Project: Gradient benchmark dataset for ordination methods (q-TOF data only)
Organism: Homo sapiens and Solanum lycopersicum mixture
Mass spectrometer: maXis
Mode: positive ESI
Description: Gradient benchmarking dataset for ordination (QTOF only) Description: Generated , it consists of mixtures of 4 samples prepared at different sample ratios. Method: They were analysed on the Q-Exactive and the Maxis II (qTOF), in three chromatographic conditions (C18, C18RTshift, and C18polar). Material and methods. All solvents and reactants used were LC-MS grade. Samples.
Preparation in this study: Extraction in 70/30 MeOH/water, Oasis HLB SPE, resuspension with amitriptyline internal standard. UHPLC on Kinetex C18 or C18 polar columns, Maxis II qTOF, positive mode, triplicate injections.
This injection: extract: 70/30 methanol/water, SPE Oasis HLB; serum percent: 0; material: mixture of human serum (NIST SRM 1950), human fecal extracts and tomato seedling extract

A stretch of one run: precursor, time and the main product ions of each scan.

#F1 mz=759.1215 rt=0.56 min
 mass/charge          int
=========================
     121.063          300
     122.066           41
     138.089           70
     287.057           67
     434.085           64
     539.999           56
     622.029         1000
     623.026          109

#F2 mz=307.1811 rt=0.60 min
 mass/charge          int
=========================
      88.978           36
     114.104           43
     117.037          171
     144.995           43
     145.029          523
     146.028           71
     177.055         1000
     178.057           47
     188.972           45
     247.108           41
     247.138           52
     248.130           54
     290.151           41

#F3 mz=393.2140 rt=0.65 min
 mass/charge          int
=========================
     191.676           50
     270.476           68
     279.481           49
     290.476           64
     309.154           63
     329.181           61
     330.495           57
     393.209         1000

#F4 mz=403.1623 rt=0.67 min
 mass/charge          int
=========================
     113.963           78
     115.963          111
     116.961           75
     117.957           86
     132.982           56
     133.972          136
     147.048           60
     150.956           77
     173.068           78
     177.974           73
     227.052           55
     246.920           67
     247.932           74
     254.926           73
     255.068           56
     288.936           60
     289.964           70
     333.951           73
     337.216          108
     403.160         1000

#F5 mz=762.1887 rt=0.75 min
 mass/charge          int
=========================
     129.055           49
     133.047           41
     219.018           64
     287.041           50
     303.049          156
     317.090           42
     321.046           36
     324.018           64
     325.030           46
     331.093           75
     347.065           73
     351.050           53
     365.070           55
     366.080           58
     377.021           44
     395.023           40
     463.142         1000
     464.143          143
     497.123           41
     502.015           38
     540.009           37
     602.017           51
     622.039           42
     649.108           79
     677.955           80
     695.982           54
     721.944           47
     739.960           59

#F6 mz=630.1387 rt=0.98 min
 mass/charge          int
=========================
     158.994           52
     177.007          121
     179.018           43
     185.039           48
     201.006           56
     203.023           60
     217.035           34
     219.017          171
     237.030           57
     287.037           50
     303.050         1000
     304.050          155
     324.026          109
     325.034          120
     331.099          702
     340.990           55
     359.010           41
     365.075           54
     377.022          241
     378.021           37
     395.031          200
     396.029           45
     401.016           48
     419.028          188
     485.032           79
     487.082           71
     503.057          124
     504.055           41

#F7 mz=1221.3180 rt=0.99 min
 mass/charge          int
=========================
     303.050         1000
     304.052          162
     465.102          144

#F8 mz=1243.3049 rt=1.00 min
 mass/charge          int
=========================
     303.050          178
     304.054           42
     331.099           36
     633.141         1000
     634.144          238
     635.143           65

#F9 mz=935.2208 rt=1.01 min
 mass/charge          int
=========================
     129.054           97
     219.017           57
     275.044           45
     303.051         1000
     304.054          213
     334.066           58
     347.056           36
     365.069           35
     395.030           38
     419.024           65
     476.077           58
     476.580           49
     479.120           40
     503.048           71
     630.140           82
     631.093          173
     632.109           77
     649.105          357
     650.103          108
     651.111           58
     667.113           32

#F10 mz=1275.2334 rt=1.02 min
 mass/charge          int
=========================
     234.990           35
     303.049           80
     305.028           33
     363.032           60
     416.988           59
     428.994           38
     452.985           38
     503.030           54
     517.019           58
     518.014           42
     519.021          889
     520.020          234
     521.020          114
     633.141          111
     634.143           67
     635.145           38
     656.010           40
     657.911           47
     658.004         1000
     659.007          373
     660.009          105
     665.084          392
     666.078          107
     667.076          127
     668.084           33
     669.063           39
     951.146           41
     967.122           41

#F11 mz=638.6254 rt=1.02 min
 mass/charge          int
=========================
     177.001           77
     201.006           81
     219.018           58
     234.999           43
     303.050         1000
     304.024           39
     304.053          203
     332.114           46
     341.001           47
     377.018          105
     388.954           67
     392.992           74
     395.026          158
     416.995           92
     428.995           50
     443.008           86
     452.984           80
     502.019           40
     503.051           80
     518.001           78
     519.017          199
     520.029           43
     540.007           81
     602.020          292
     622.022          266
     623.029           83
     635.140          114
     636.157           48

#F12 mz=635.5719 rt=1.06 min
 mass/charge          int
=========================
     161.007           72
     180.999           58
     200.998           46
     203.020           96
     205.135           47
     219.023           82
     221.034           44
     237.036           70
     303.050          363
     305.059           66
     324.021          173
     325.032          230
     331.022           48
     331.099          726
     332.102          157
     341.004           67
     377.011          173
     378.021           59
     392.988           45
     395.030          263
     487.078           50
     503.045           89
     539.999           55
     558.019           51
     621.938           55
     622.029          666
     623.036          124
     633.142         1000

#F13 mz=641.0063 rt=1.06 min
 mass/charge          int
=========================
     111.044           49
     187.081           53
     207.061           46
     303.041           46
     393.962           54
     455.979           87
     518.003           94
     519.011           94
     539.989           71
     542.008           73
     582.026          103
     601.966          101
     602.022         1000
     603.023          161
     637.967           96
     641.008           49

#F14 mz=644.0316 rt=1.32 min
 mass/charge          int
=========================
     248.977           69
     339.218           53
     393.970           55
     518.011           88
     522.009           52
     540.003          116
     541.996           51
     562.001           47
     563.013           57
     582.021           86
     601.939           67
     602.022         1000
     603.021          209
     604.022           58
     617.953           63
     639.971           47

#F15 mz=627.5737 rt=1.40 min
 mass/charge          int
=========================
     158.996          161
     178.035          100
     179.023           68
     201.006           90
     203.026          133
     219.019          193
     221.005           55
     237.026           75
     287.058          477
     325.001          116
     343.011           88
     360.975           63
     361.022          505
     379.037          341
     403.033           74
     413.973           62
     429.048           61
     469.046           62
     476.005           72
     477.984           68
     487.048          177
     505.068           95
     540.003           89
     542.003          115
     622.026          907
     623.037          261
     624.031         1000
     625.032          528

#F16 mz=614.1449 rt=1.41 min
 mass/charge          int
=========================
     182.994           61
     201.008          168
     219.018          258
     220.021           78
     237.029           61
     247.038           77
     287.054          883
     288.054          154
     303.049          115
     304.058           96
     308.024          273
     309.035          306
     326.066           74
     331.100         1000
     331.176           59
     332.105          107
     335.152           78
     361.025          295
     362.024           58
     379.032          174
     385.017          122
     403.044           84
     429.035           59
     457.042           60
     469.046          116
     471.071          185
     487.060          195
     558.022           87

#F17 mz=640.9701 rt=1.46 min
 mass/charge          int
=========================
     248.983           53
     317.993           54
     333.965           56
     360.249           51
     430.083           55
     518.012          108
     519.988           74
     522.008           49
     538.021           71
     540.025           80
     561.998           70
     582.017          182
     599.963           59
     601.907           53
     602.019         1000
     602.970           74
     603.025          158
     619.951           78
     622.020           99
     637.969           76

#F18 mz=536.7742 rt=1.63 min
 mass/charge          int
=========================
      85.028           35
      97.028           36
     112.075          223
     124.113           42
     127.039           40
     145.050           46
     161.132           43
     255.213           47
     414.337          169
     415.340           47
     457.202           40
     526.756           43
     527.259           31
     527.765         1000
     528.266          390
     528.769          205
     529.266           51

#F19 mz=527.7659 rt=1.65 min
 mass/charge          int
=========================
      97.030           89
     112.075          294
     115.040          138
     145.050          144
     148.121           58
     151.114           61
     255.215           75
     325.122           57
     340.863           48
     414.334         1000
     415.343          422
     416.333           56

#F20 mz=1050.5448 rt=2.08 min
 mass/charge          int
=========================
     140.107           24
     162.128           25
     175.040           29
     255.207           24
     432.351           51
     622.021           52
     818.607           26
    1032.511           46
    1034.550           25
    1048.527           31
    1050.549         1000

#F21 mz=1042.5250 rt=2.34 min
 mass/charge          int
=========================
     303.043           40
     313.040           54
     603.073           89
     604.073           57
     622.026           50
    1024.491           49
    1024.531           55
    1025.500           76
    1042.518         1000

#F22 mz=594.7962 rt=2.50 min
 mass/charge          int
=========================
     105.069           50
     107.085           66
     140.106          620
     147.114           93
     159.115           99
     161.133          362
     162.133           54
     164.104           45
     165.096           55
     173.139           42
     199.147           50
     253.200           40
     255.211         1000
     256.214          306
     257.224           43
     273.221          157
     274.222           56
     394.306           54
     435.273          205
     436.282          186
     546.379           63
     574.380          253
     575.377          179
     576.391          195
     578.400           78
     579.428           49
     592.386           79
     594.795          107

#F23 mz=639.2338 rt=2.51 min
 mass/charge          int
=========================
     121.063          131
     162.055          111
     164.070           95
     201.059          152
     293.076           68
     297.113           71
     307.101           86
     323.089          195
     325.112          196
     351.092          282
     353.094           93
     380.121           92
     391.973           91
     441.091           69
     486.159          112
     488.171           97
     517.999          201
     522.006           78
     538.012          128
     540.000           78
     562.016           70
     582.014          104
     599.961           86
     601.962           73
     602.026         1000
     602.940           74
     603.018          215
     619.962           86

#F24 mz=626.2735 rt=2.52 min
 mass/charge          int
=========================
     393.969           35
     476.994           39
     477.989           47
     478.993           56
     540.003           36
     541.009          144
     542.015           38
     559.019           43
     622.026           55
     623.033         1000
     624.033          350

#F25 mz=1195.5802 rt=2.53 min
 mass/charge          int
=========================
      97.026           43
     109.021           53
     145.050          224
     163.062           79
     169.113           43
     181.123           87
     193.093           79
     233.185           89
     272.206           43
     273.220           95
     277.104           55
     295.100          160
     327.123           68
     397.305          185
     399.329           94
     415.324         1000
     416.328          182
     417.336          345
     418.335          195
     577.370           57
     578.392           45
     579.385          120
     710.422           57
    1195.592           56

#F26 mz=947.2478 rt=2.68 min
 mass/charge          int
=========================
      97.027           63
     207.064          455
     208.072           65
     273.041           50
     275.088           38
     301.031          249
     302.039           91
     303.084           76
     313.033           42
     321.095           45
     327.044           37
     337.093           43
     353.033           44
     371.042           78
     397.050           39
     423.063           39
     467.056           53
     479.094           68
     480.104           35
     485.072          142
     507.095          102
     509.105           60
     525.107           38
     621.127          102
     622.128           43
     639.134         1000
     640.134          305
     641.134           99

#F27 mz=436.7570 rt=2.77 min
 mass/charge          int
=========================
      97.027           33
     161.132          102
     255.210          115
     273.222           99
     398.342           68
     416.352         1000
     417.356          297
     418.359           39

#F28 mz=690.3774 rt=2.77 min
 mass/charge          int
=========================
      97.027           36
     115.038           60
     127.038           42
     133.049           49
     145.049          127
     163.060           78
     255.211           76
     273.222           35
     295.103           63
     325.113           31
     416.352          412
     417.356          121
     578.405         1000
     579.408          348
     580.411           74

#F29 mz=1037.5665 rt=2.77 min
 mass/charge          int
=========================
     416.352           68
    1034.550         1000
    1035.553          905
    1037.559          108

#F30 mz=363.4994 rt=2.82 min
 mass/charge          int
=========================
      97.029          166
     105.069          105
     126.125          133
     132.955          107
     144.959          140
     147.115          162
     158.974          172
     161.134          570
     162.131           97
     162.969          100
     168.960          110
     174.966          315
     176.985          101
     186.969          228
     198.968          415
     204.980          179
     210.968          154
     216.980          629
     232.994          139
     234.989         1000
     235.992          133
     253.000          118
     255.213          330
     256.212          140
     277.002          612
     288.997          120
     298.247          149
     313.003          207

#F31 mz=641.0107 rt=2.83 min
 mass/charge          int
=========================
     119.083           92
     149.094          217
     159.119           94
     161.136          135
     163.115          124
     164.116           83
     201.054          109
     255.209          366
     256.215          761
     257.217          138
     258.230           89
     435.273          134
     436.276          360
     437.282          429
     548.369          281
     549.379          114
     560.349           84
     576.396           96
     577.393          753
     578.392         1000
     579.398          212
     602.022          893
     603.037          115
     619.398          148
     620.393          114
     637.412          163
     638.412          475
     639.417          109

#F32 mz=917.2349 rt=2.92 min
 mass/charge          int
=========================
     177.055          147
     192.150           42
     273.041           42
     284.123           60
     301.039          225
     353.034           61
     423.078           45
     449.083          134
     468.066           41
     485.081          123
     485.444           43
     495.094           83
     573.108           57
     591.110          191
     592.120          100
     597.263           42
     609.120         1000
     610.128          228
     914.486          116
     915.491           88

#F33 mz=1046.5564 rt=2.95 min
 mass/charge          int
=========================
     167.070           40
     255.208           42
     428.355           93
     683.591           36
    1034.532           36
    1046.551         1000

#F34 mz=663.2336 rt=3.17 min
 mass/charge          int
=========================
     107.087           26
     131.032           22
     225.994           26
     286.118           21
     303.047           22
     323.096           33
     399.336           22
     482.173           21
     484.171           42
     500.153           26
     602.027           98
     622.022           99
     645.211           24
     663.233         1000

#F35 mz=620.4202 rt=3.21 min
 mass/charge          int
=========================
     125.990           37
     255.210           33
     269.937           41
     287.948           45
     289.944           67
     291.941           38
     329.959           39
     331.953          120
     333.951           43
     351.960           85
     352.946           31
     353.957           50
     373.967           31
     393.971          216
     395.969           48
     413.977          134
     415.974          123
     455.987          199
     457.984           56
     475.993          227
     477.990          348
     478.987           39
     540.006         1000
     541.010           95
     558.016          348

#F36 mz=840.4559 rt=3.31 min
 mass/charge          int
=========================
     113.071           27
     127.112           25
     187.076           25
     805.229           25
     840.450         1000

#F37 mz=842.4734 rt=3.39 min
 mass/charge          int
=========================
     208.076           19
     255.126           19
     357.235           27
     382.137           24
     622.043           19
     695.972           19
     842.467         1000

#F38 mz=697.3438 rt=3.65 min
 mass/charge          int
=========================
     147.118           38
     191.112           38
     211.123           37
     251.129           38
     334.131           40
     386.094           37
     416.348           57
     469.201          228
     555.117           45
     622.029           96
     695.399           40
     697.340         1000

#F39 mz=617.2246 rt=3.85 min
 mass/charge          int
=========================
     137.050          107
     162.058          105
     176.075           83
     178.922           87
     269.929           81
     287.947           96
     295.089          180
     331.947          101
     351.977           90
     393.962           85
     393.984          126
     415.976          166
     454.154          102
     457.993          111
     475.992          329
     477.996          285
     540.005         1000
     558.018          163
     617.225          971

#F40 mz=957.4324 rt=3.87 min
 mass/charge          int
=========================
     163.054           64
     221.086           62
     264.924           60
     497.132           63
     510.152           72
     556.560           55
     622.028           63
     957.424         1000

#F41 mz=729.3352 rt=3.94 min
 mass/charge          int
=========================
     177.056           94
     383.911           47
     469.216           49
     567.275          179
     727.526           50
     729.333         1000

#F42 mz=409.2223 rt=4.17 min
 mass/charge          int
=========================
     109.026          279
     109.104          248
     145.052          263
     271.143          313
     271.208          282
     321.213          272
     336.225          344
     338.208          266
     339.220         1000
     340.218          502
     357.229          406
     409.217          650

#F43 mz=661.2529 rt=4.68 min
 mass/charge          int
=========================
     559.217          281
     560.221          116
     561.224           52
     587.213          135
     588.215           58
     589.234           34
     619.239         1000
     620.243          487
     621.241          228
     622.237           42
     661.250          237

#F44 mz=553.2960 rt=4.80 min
 mass/charge          int
=========================
     149.129           47
     177.123           39
     201.039           43
     259.075           45
     293.053           38
     551.280         1000
     553.296          484

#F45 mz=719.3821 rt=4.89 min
 mass/charge          int
=========================
     121.060           40
     131.083           42
     333.204          528
     407.210           42
     409.163         1000
     409.216           63
     410.164          149
     411.168          102
     589.191           70
     590.216           43
     717.366           42

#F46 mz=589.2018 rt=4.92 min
 mass/charge          int
=========================
      97.065           36
      99.043           58
     161.008           90
     179.021           37
     182.995           77
     201.009           61
     219.018           92
     240.981           38
     246.978           67
     264.968          155
     272.999           41
     282.980          361
     283.982           39
     289.120           37
     289.149          175
     290.156           43
     300.991          651
     307.160          320
     308.168           69
     363.190           61
     364.196           53
     375.033           80
     458.136           36
     461.153           49
     529.184          114
     558.016           84
     571.189           94
     589.199         1000

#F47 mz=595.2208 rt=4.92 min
 mass/charge          int
=========================
     133.068           42
     149.134           51
     270.989          122
     345.019           56
     595.217         1000

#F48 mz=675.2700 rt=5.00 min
 mass/charge          int
=========================
     545.220           34
     573.239          158
     574.241          102
     575.244           92
     601.222           87
     602.018           34
     602.222           34
     633.255         1000
     634.189           37
     634.259          406
     635.253          267
     636.250           61
     672.270           31
     672.314          113
     673.328           43
     675.261          252

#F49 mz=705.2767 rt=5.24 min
 mass/charge          int
=========================
     307.140           41
     397.306           24
     513.174           74
     514.179           64
     525.173           33
     527.176           26
     556.189           24
     614.240          119
     615.243           64
     617.243           33
     628.238           53
     629.259           45
     644.013           65
     645.246           24
     646.221           24
     655.234           28
     657.257           25
     659.242           25
     661.245           31
     673.236           69
     674.255          203
     675.252          126
     676.245           55
     677.270           33
     687.267           82
     688.279           67
     705.274         1000

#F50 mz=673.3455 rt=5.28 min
 mass/charge          int
=========================
     119.084           63
     140.071           53
     179.138           38
     201.938           49
     291.195           54
     365.105           51
     398.244           56
     442.996           39
     511.271           80
     511.302          104
     512.272           39
     602.032          119
     609.294           42
     644.241           67
     670.349           42
     671.374           41
     673.341         1000

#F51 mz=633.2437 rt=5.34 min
 mass/charge          int
=========================
     172.958           68
     190.965          185
     193.083           60
     196.954           62
     228.980          151
     246.992           68
     256.972           77
     280.973          119
     298.980          190
     316.996          387
     317.176          256
     318.001           59
     335.182          142
     336.193           85
     367.177           93
     391.217           93
     415.149           68
     453.172          325
     454.182          118
     471.121           72
     471.181         1000
     472.188          448
     473.192           87
     489.193          151
     490.190           53
